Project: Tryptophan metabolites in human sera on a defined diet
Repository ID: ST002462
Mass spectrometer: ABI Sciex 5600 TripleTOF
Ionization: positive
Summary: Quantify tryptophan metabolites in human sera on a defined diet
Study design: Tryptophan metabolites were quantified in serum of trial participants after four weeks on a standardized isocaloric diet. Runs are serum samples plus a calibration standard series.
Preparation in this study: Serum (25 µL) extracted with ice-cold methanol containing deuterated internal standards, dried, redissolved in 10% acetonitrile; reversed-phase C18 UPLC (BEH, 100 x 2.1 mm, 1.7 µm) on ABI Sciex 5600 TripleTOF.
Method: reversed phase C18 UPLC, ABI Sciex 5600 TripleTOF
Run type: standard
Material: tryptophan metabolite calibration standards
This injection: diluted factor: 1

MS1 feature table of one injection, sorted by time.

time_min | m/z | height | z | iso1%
12.88 | 293.210 | 1.7e2 | - | -
12.88 | 235.161 | 1.5e2 | - | -
12.88 | 249.138 | 1.2e2 | - | -
12.88 | 151.091 | 1.1e2 | - | -
12.88 | 108.972 | 9.3e1 | - | -
12.88 | 137.978 | 5.4e1 | - | -
12.92 | 133.041 | 5.1e1 | - | -
12.96 | 211.121 | 2.1e2 | - | -
12.96 | 155.089 | 2.1e2 | - | -
12.96 | 337.240 | 1.3e2 | - | -
12.96 | 265.174 | 1.3e2 | - | -
12.96 | 122.975 | 1.2e2 | - | -
12.96 | 178.141 | 1.0e2 | - | -
12.96 | 213.210 | 1.0e2 | - | -
12.96 | 154.140 | 1.0e2 | - | -
12.96 | 268.135 | 1.0e2 | - | -
12.96 | 207.123 | 9.6e1 | - | -
12.96 | 219.165 | 8.6e1 | - | -
12.96 | 336.167 | 8.5e1 | - | -
12.96 | 74.942 | 4.8e1 | - | -
13.00 | 140.002 | 2.1e2 | - | -
13.00 | 145.969 | 2.0e2 | - | -
13.00 | 185.136 | 2.0e2 | - | -
13.00 | 141.007 | 2.0e2 | - | -
13.00 | 311.186 | 1.8e2 | - | -
13.00 | 193.179 | 1.8e2 | - | -
13.00 | 273.202 | 1.7e2 | - | -
13.00 | 85.001 | 1.7e2 | - | -
13.00 | 277.212 | 1.7e2 | - | -
13.00 | 99.958 | 1.7e2 | - | -
13.00 | 91.513 | 1.5e2 | - | -
13.00 | 84.952 | 1.5e2 | - | -
13.00 | 218.134 | 1.3e2 | - | -
13.00 | 223.156 | 1.1e2 | - | -
13.00 | 169.105 | 1.1e2 | - | -
13.00 | 141.997 | 9.9e1 | - | -
13.00 | 317.209 | 9.0e1 | - | -
13.00 | 129.081 | 8.7e1 | - | -
13.00 | 113.044 | 8.7e1 | - | -
13.00 | 79.005 | 8.5e1 | - | -
13.00 | 137.075 | 8.3e1 | - | -
13.00 | 233.180 | 8.1e1 | - | -
13.00 | 240.119 | 7.9e1 | - | -
13.00 | 116.982 | 7.5e1 | - | -
13.00 | 134.084 | 7.4e1 | - | -
13.00 | 123.128 | 7.4e1 | - | -
13.00 | 116.154 | 7.2e1 | - | -
13.00 | 109.093 | 7.1e1 | - | -
13.00 | 100.084 | 7.0e1 | - | -
13.00 | 126.067 | 6.8e1 | - | -
13.00 | 113.071 | 5.9e1 | - | -
13.00 | 205.182 | 5.4e1 | - | -
13.00 | 175.132 | 5.2e1 | - | -
13.03 | 234.119 | 2.1e2 | - | -
13.03 | 301.177 | 1.9e2 | - | -
13.03 | 383.348 | 1.8e2 | - | -
13.03 | 185.006 | 1.7e2 | - | -
13.03 | 371.150 | 1.7e2 | - | -
13.03 | 300.179 | 1.6e2 | - | -
13.03 | 121.113 | 1.5e2 | - | -
13.03 | 237.140 | 1.5e2 | - | -
13.03 | 194.139 | 1.5e2 | - | -
13.03 | 102.136 | 1.4e2 | - | -
13.03 | 53.847 | 1.4e2 | - | -
13.03 | 191.127 | 1.3e2 | - | -
13.03 | 229.223 | 1.2e2 | - | -
13.03 | 193.103 | 1.2e2 | - | -
13.03 | 107.094 | 1.2e2 | - | -
13.03 | 395.217 | 1.1e2 | - | -
13.03 | 107.058 | 9.4e1 | - | -
13.03 | 90.983 | 9.2e1 | - | -
13.03 | 141.105 | 9.1e1 | - | -
13.03 | 125.997 | 8.6e1 | - | -
13.03 | 111.054 | 8.6e1 | - | -
13.03 | 191.092 | 6.6e1 | - | -
13.07 | 183.122 | 2.2e2 | - | -
13.07 | 153.143 | 1.8e2 | - | -
13.07 | 341.138 | 1.7e2 | - | -
13.07 | 191.200 | 1.5e2 | - | -
13.07 | 255.190 | 1.3e2 | - | -
13.07 | 335.261 | 1.1e2 | - | -
13.07 | 135.130 | 1.1e2 | - | -
13.07 | 161.114 | 9.3e1 | - | -
13.07 | 144.011 | 9.0e1 | - | -
13.07 | 177.128 | 8.1e1 | - | -
13.07 | 207.197 | 7.7e1 | - | -
13.07 | 52.009 | 7.2e1 | - | -
13.07 | 203.127 | 7.1e1 | - | -
13.07 | 271.295 | 6.8e1 | - | -
13.07 | 61.011 | 6.4e1 | - | -
13.11 | 139.125 | 2.2e2 | - | -
13.11 | 295.188 | 2.2e2 | - | -
13.11 | 243.914 | 1.8e2 | - | -
13.11 | 227.190 | 1.7e2 | - | -
13.11 | 323.185 | 1.6e2 | - | -
13.11 | 235.122 | 1.6e2 | - | -
13.11 | 180.124 | 1.6e2 | - | -
13.11 | 223.121 | 1.5e2 | - | -
13.11 | 203.074 | 1.5e2 | - | -
13.11 | 121.040 | 1.5e2 | - | -
13.11 | 239.266 | 1.3e2 | - | -
13.11 | 297.277 | 1.3e2 | - | -
13.11 | 144.081 | 9.5e1 | - | -
13.11 | 133.114 | 9.2e1 | - | -
13.11 | 215.116 | 8.6e1 | - | -
13.11 | 367.218 | 8.0e1 | - | -
13.11 | 141.083 | 7.9e1 | - | -
13.15 | 315.214 | 1.3e2 | - | -
13.19 | 321.243 | 1.9e2 | - | -
13.19 | 267.189 | 1.7e2 | - | -
13.19 | 225.117 | 1.6e2 | - | -
13.19 | 207.162 | 1.4e2 | - | -
13.19 | 170.113 | 9.7e1 | - | -
13.19 | 222.174 | 9.4e1 | - | -
13.19 | 172.190 | 7.1e1 | - | -
13.23 | 253.171 | 2.1e2 | - | -
13.23 | 319.228 | 7.2e1 | - | -
13.26 | 157.100 | 1.9e2 | - | -
13.26 | 265.211 | 1.9e2 | - | -
13.26 | 218.133 | 1.6e2 | - | -
13.26 | 234.189 | 1.5e2 | - | -
13.26 | 269.169 | 1.3e2 | - | -
13.26 | 175.166 | 1.2e2 | - | -
13.26 | 239.156 | 1.1e2 | - | -
13.26 | 192.159 | 9.5e1 | - | -
13.26 | 371.275 | 8.7e1 | - | -
13.26 | 247.194 | 8.5e1 | - | -
13.26 | 200.114 | 8.0e1 | - | -
13.26 | 128.087 | 6.6e1 | - | -
13.38 | 381.237 | 1.3e2 | - | -
13.38 | 291.231 | 1.0e2 | - | -
13.38 | 327.120 | 9.4e1 | - | -
13.38 | 185.174 | 8.2e1 | - | -
13.46 | 277.175 | 2.2e2 | - | -
13.46 | 225.173 | 1.3e2 | - | -
13.46 | 240.225 | 1.2e2 | - | -
13.46 | 209.103 | 1.2e2 | - | -
13.46 | 131.131 | 1.1e2 | - | -
13.46 | 93.077 | 6.9e1 | - | -
13.49 | 123.093 | 2.2e2 | - | -
13.49 | 215.151 | 2.1e2 | - | -
13.49 | 213.135 | 2.1e2 | - | -
13.49 | 153.107 | 2.1e2 | - | -
13.49 | 251.213 | 2.1e2 | - | -
13.49 | 270.311 | 2.1e2 | - | -
13.49 | 169.105 | 2.0e2 | - | -
13.49 | 135.058 | 1.8e2 | - | -
13.49 | 227.227 | 1.7e2 | - | -
13.49 | 103.965 | 1.6e2 | - | -
13.49 | 280.197 | 1.5e2 | - | -
13.49 | 311.262 | 1.3e2 | - | -
13.49 | 309.204 | 1.3e2 | - | -
13.49 | 197.175 | 1.3e2 | - | -
13.49 | 105.964 | 1.2e2 | - | -
13.49 | 95.093 | 1.2e2 | - | -
13.49 | 351.258 | 1.2e2 | - | -
13.49 | 132.078 | 1.2e2 | - | -
13.49 | 414.287 | 1.1e2 | - | -
13.49 | 151.126 | 1.1e2 | - | -
13.49 | 130.172 | 1.1e2 | - | -
13.49 | 167.123 | 1.0e2 | - | -
13.49 | 129.080 | 1.0e2 | - | -
13.49 | 279.156 | 1.0e2 | - | -
13.49 | 147.129 | 9.9e1 | - | -
13.49 | 109.075 | 9.4e1 | - | -
13.49 | 97.072 | 9.2e1 | - | -
13.49 | 139.052 | 8.9e1 | - | -
13.53 | 177.073 | 2.1e2 | - | -
13.53 | 337.276 | 2.0e2 | - | -
13.53 | 385.361 | 1.9e2 | - | -
13.53 | 171.117 | 1.8e2 | - | -
13.53 | 249.175 | 1.6e2 | - | -
13.53 | 113.142 | 1.5e2 | - | -
13.53 | 85.002 | 1.3e2 | - | -
13.53 | 51.013 | 1.2e2 | - | -
13.53 | 141.998 | 1.0e2 | - | -
13.53 | 365.239 | 8.7e1 | - | -
13.53 | 79.005 | 8.4e1 | - | -
13.53 | 144.997 | 6.5e1 | - | -
13.53 | 183.158 | 6.4e1 | - | -
13.53 | 81.076 | 6.4e1 | - | -
13.53 | 333.245 | 6.0e1 | - | -
13.57 | 123.129 | 1.7e2 | - | -
13.61 | 338.385 | 1.9e2 | - | -
13.61 | 259.198 | 1.6e2 | - | -
13.61 | 367.294 | 1.6e2 | - | -
13.61 | 74.065 | 1.5e2 | - | -
13.61 | 295.262 | 1.5e2 | - | -
13.61 | 92.045 | 1.4e2 | - | -
13.61 | 241.134 | 1.3e2 | - | -
13.61 | 57.056 | 1.2e2 | - | -
13.61 | 317.248 | 1.1e2 | - | -
13.61 | 67.046 | 1.1e2 | - | -
13.61 | 150.042 | 9.8e1 | - | -
13.61 | 153.072 | 9.1e1 | - | -
13.61 | 135.093 | 7.5e1 | - | -
13.65 | 235.123 | 1.4e2 | - | -
13.65 | 200.095 | 9.1e1 | - | -
13.69 | 377.278 | 1.2e2 | - | -
13.69 | 181.178 | 1.1e2 | - | -
13.69 | 240.119 | 1.1e2 | - | -
13.69 | 341.348 | 1.0e2 | - | -
13.69 | 99.052 | 8.8e1 | - | -
13.69 | 409.274 | 8.2e1 | - | -
13.72 | 128.971 | 1.5e2 | - | -
13.72 | 265.133 | 1.3e2 | - | -
13.72 | 257.168 | 1.2e2 | - | -
13.72 | 226.977 | 1.2e2 | - | -
13.72 | 155.087 | 1.0e2 | - | -
13.76 | 94.072 | 1.8e2 | - | -
13.76 | 341.197 | 1.3e2 | - | -
13.76 | 125.976 | 1.1e2 | - | -
13.76 | 239.263 | 1.1e2 | - | -
13.76 | 109.093 | 1.1e2 | - | -
13.76 | 429.375 | 1.1e2 | - | -
13.76 | 185.006 | 1.0e2 | - | -
13.76 | 337.240 | 1.0e2 | - | -
13.76 | 156.136 | 1.0e2 | - | -
13.76 | 221.216 | 9.8e1 | - | -
13.76 | 155.122 | 8.9e1 | - | -
13.76 | 139.090 | 8.8e1 | - | -
13.76 | 101.069 | 6.4e1 | - | -
13.84 | 241.281 | 2.0e2 | - | -
13.84 | 213.134 | 2.0e2 | - | -
13.84 | 367.346 | 1.9e2 | - | -
13.84 | 371.363 | 1.6e2 | - | -
13.84 | 291.229 | 1.6e2 | - | -
13.84 | 242.312 | 1.5e2 | - | -
13.84 | 283.149 | 1.0e2 | - | -
13.84 | 213.208 | 1.0e2 | - | -
13.84 | 229.168 | 8.9e1 | - | -
13.84 | 257.279 | 8.4e1 | - | -
13.84 | 100.084 | 8.4e1 | - | -
13.84 | 141.105 | 6.7e1 | - | -
13.84 | 186.242 | 6.1e1 | - | -
13.88 | 281.172 | 1.4e2 | - | -
13.88 | 337.206 | 1.3e2 | - | -
13.88 | 214.111 | 8.4e1 | - | -
13.92 | 271.149 | 1.4e2 | - | -
13.92 | 237.138 | 1.4e2 | - | -
13.92 | 259.195 | 1.3e2 | - | -
13.92 | 174.099 | 1.2e2 | - | -
13.92 | 193.106 | 1.2e2 | - | -
13.92 | 265.249 | 1.1e2 | - | -
13.92 | 327.187 | 1.0e2 | - | -
13.92 | 151.144 | 7.5e1 | - | -
13.92 | 81.059 | 5.4e1 | - | -
13.95 | 187.081 | 2.0e2 | - | -
13.95 | 255.263 | 1.9e2 | - | -
13.95 | 227.227 | 1.9e2 | - | -
13.95 | 249.140 | 1.6e2 | - | -
13.95 | 411.391 | 1.3e2 | - | -
13.95 | 487.422 | 1.2e2 | - | -
13.95 | 207.122 | 1.2e2 | - | -
13.95 | 178.144 | 1.2e2 | - | -
13.95 | 381.240 | 1.1e2 | - | -
13.95 | 88.119 | 1.0e2 | - | -
13.95 | 90.984 | 8.6e1 | - | -
13.95 | 209.214 | 7.5e1 | - | -
13.99 | 343.175 | 1.6e2 | - | -
13.99 | 225.116 | 1.3e2 | - | -
13.99 | 341.202 | 1.0e2 | - | -
13.99 | 59.052 | 9.0e1 | - | -
13.99 | 133.942 | 5.8e1 | - | -
14.07 | 119.097 | 1.7e2 | - | -
14.07 | 373.322 | 1.3e2 | - | -
14.07 | 427.294 | 1.1e2 | - | -
14.07 | 254.247 | 9.5e1 | - | -
14.07 | 356.341 | 9.1e1 | - | -
14.07 | 311.295 | 6.8e1 | - | -
14.15 | 279.129 | 1.5e2 | - | -
14.15 | 377.310 | 1.3e2 | - | -
14.15 | 209.143 | 9.5e1 | - | -
14.15 | 269.171 | 7.6e1 | - | -
14.18 | 181.107 | 1.3e2 | - | -
14.18 | 156.137 | 1.3e2 | - | -
14.18 | 191.127 | 1.1e2 | - | -
14.18 | 211.118 | 9.9e1 | - | -
14.18 | 235.232 | 8.8e1 | - | -
14.18 | 145.137 | 8.1e1 | - | -
14.18 | 186.242 | 7.9e1 | - | -
14.18 | 120.093 | 5.9e1 | - | -
14.18 | 186.206 | 5.3e1 | - | -
14.22 | 341.136 | 2.2e2 | - | -
14.22 | 343.197 | 1.3e2 | - | -
14.22 | 341.349 | 1.0e2 | - | -
14.22 | 263.227 | 8.7e1 | - | -
14.22 | 67.046 | 6.3e1 | - | -
14.26 | 371.150 | 2.2e2 | - | -
14.26 | 323.187 | 1.9e2 | - | -
14.26 | 383.345 | 1.9e2 | - | -
14.26 | 271.186 | 1.0e2 | - | -
14.26 | 141.083 | 7.2e1 | - | -
14.26 | 214.113 | 6.5e1 | - | -
14.30 | 351.226 | 7.2e1 | - | -
14.34 | 351.347 | 1.4e2 | - | -
14.34 | 281.207 | 1.4e2 | - | -
14.34 | 355.155 | 1.3e2 | - | -
14.34 | 353.196 | 1.2e2 | - | -
14.34 | 395.382 | 1.2e2 | - | -
14.34 | 487.426 | 1.0e2 | - | -
14.34 | 315.189 | 9.7e1 | - | -
14.34 | 369.394 | 7.7e1 | - | -
14.34 | 271.296 | 7.3e1 | - | -
14.34 | 101.069 | 5.4e1 | - | -
14.38 | 201.099 | 1.5e2 | - | -
14.38 | 248.140 | 1.2e2 | - | -
14.38 | 143.120 | 8.0e1 | - | -
14.38 | 195.196 | 6.7e1 | - | -
14.45 | 295.189 | 2.0e2 | - | -
14.45 | 171.100 | 1.8e2 | - | -
14.45 | 249.144 | 1.6e2 | - | -
14.45 | 197.103 | 1.5e2 | - | -
14.45 | 215.114 | 1.5e2 | - | -
14.45 | 367.345 | 1.5e2 | - | -
14.45 | 229.169 | 1.4e2 | - | -
14.45 | 278.244 | 1.1e2 | - | -
14.45 | 209.178 | 1.0e2 | - | -
14.45 | 175.056 | 1.0e2 | - | -
14.45 | 240.225 | 8.9e1 | - | -
14.45 | 141.108 | 7.2e1 | - | -
14.45 | 59.053 | 7.1e1 | - | -
14.45 | 233.104 | 6.6e1 | - | -
14.49 | 300.182 | 2.2e2 | - | -
14.49 | 223.119 | 1.9e2 | - | -
14.49 | 242.314 | 1.5e2 | - | -
14.49 | 194.141 | 1.4e2 | - | -
14.49 | 245.128 | 1.2e2 | - | -
14.49 | 384.375 | 1.2e2 | - | -
14.49 | 351.297 | 1.0e2 | - | -
14.49 | 280.132 | 9.6e1 | - | -
14.49 | 105.080 | 9.4e1 | - | -
14.49 | 66.038 | 6.2e1 | - | -
14.53 | 115.104 | 1.9e2 | - | -
14.53 | 221.142 | 1.8e2 | - | -
14.53 | 338.386 | 1.8e2 | - | -
14.53 | 178.179 | 1.7e2 | - | -
14.53 | 306.198 | 1.6e2 | - | -
14.53 | 253.172 | 1.6e2 | - | -
14.53 | 293.175 | 1.6e2 | - | -
14.53 | 239.266 | 1.5e2 | - | -
14.53 | 251.123 | 1.5e2 | - | -
14.53 | 375.337 | 1.5e2 | - | -
14.53 | 442.358 | 1.5e2 | - | -
14.53 | 251.157 | 1.4e2 | - | -
14.53 | 151.127 | 1.3e2 | - | -
14.53 | 309.243 | 1.3e2 | - | -
14.53 | 184.909 | 1.3e2 | - | -
14.53 | 253.137 | 1.2e2 | - | -
14.53 | 153.071 | 1.1e2 | - | -
14.53 | 258.129 | 1.1e2 | - | -
14.53 | 243.915 | 1.0e2 | - | -
14.53 | 138.141 | 9.6e1 | - | -
14.53 | 245.908 | 7.6e1 | - | -
14.53 | 265.174 | 7.5e1 | - | -
14.53 | 187.111 | 5.8e1 | - | -
14.57 | 277.249 | 2.2e2 | - | -
14.57 | 395.272 | 1.9e2 | - | -
14.57 | 70.997 | 1.9e2 | - | -
14.57 | 325.203 | 1.2e2 | - | -
14.57 | 166.008 | 1.1e2 | - | -
14.57 | 233.125 | 9.7e1 | - | -
14.57 | 297.167 | 7.5e1 | - | -
14.57 | 107.095 | 6.7e1 | - | -
14.72 | 170.114 | 8.1e1 | - | -
14.76 | 128.971 | 1.6e2 | - | -
14.76 | 131.130 | 1.1e2 | - | -
14.76 | 165.108 | 9.4e1 | - | -
14.80 | 151.091 | 6.7e1 | - | -
14.80 | 80.949 | 5.6e1 | - | -
14.84 | 311.186 | 1.4e2 | - | -
14.84 | 137.110 | 8.9e1 | - | -
14.84 | 121.979 | 8.7e1 | - | -
14.84 | 132.078 | 8.4e1 | - | -
14.84 | 159.132 | 6.9e1 | - | -
14.87 | 181.107 | 1.7e2 | - | -
14.87 | 94.073 | 1.6e2 | - | -
14.87 | 437.401 | 1.5e2 | - | -
14.87 | 270.314 | 1.5e2 | - | -
14.87 | 88.119 | 1.2e2 | - | -
14.87 | 123.067 | 1.2e2 | - | -
14.87 | 227.227 | 1.1e2 | - | -
14.87 | 121.111 | 1.1e2 | - | -
14.87 | 129.080 | 1.1e2 | - | -
14.87 | 351.348 | 1.1e2 | - | -
14.87 | 255.152 | 1.0e2 | - | -
14.87 | 206.112 | 9.6e1 | - | -
14.87 | 149.075 | 8.7e1 | - | -
14.87 | 139.089 | 8.7e1 | - | -
14.87 | 240.221 | 8.4e1 | - | -
14.87 | 307.263 | 8.2e1 | - | -
14.87 | 167.124 | 7.9e1 | - | -
14.87 | 425.268 | 7.9e1 | - | -
14.87 | 125.119 | 7.6e1 | - | -
14.87 | 140.105 | 7.3e1 | - | -
14.87 | 147.105 | 6.4e1 | - | -
14.87 | 64.009 | 6.0e1 | - | -
14.87 | 67.046 | 5.8e1 | - | -
14.91 | 327.119 | 2.2e2 | - | -
14.91 | 323.187 | 2.2e2 | - | -
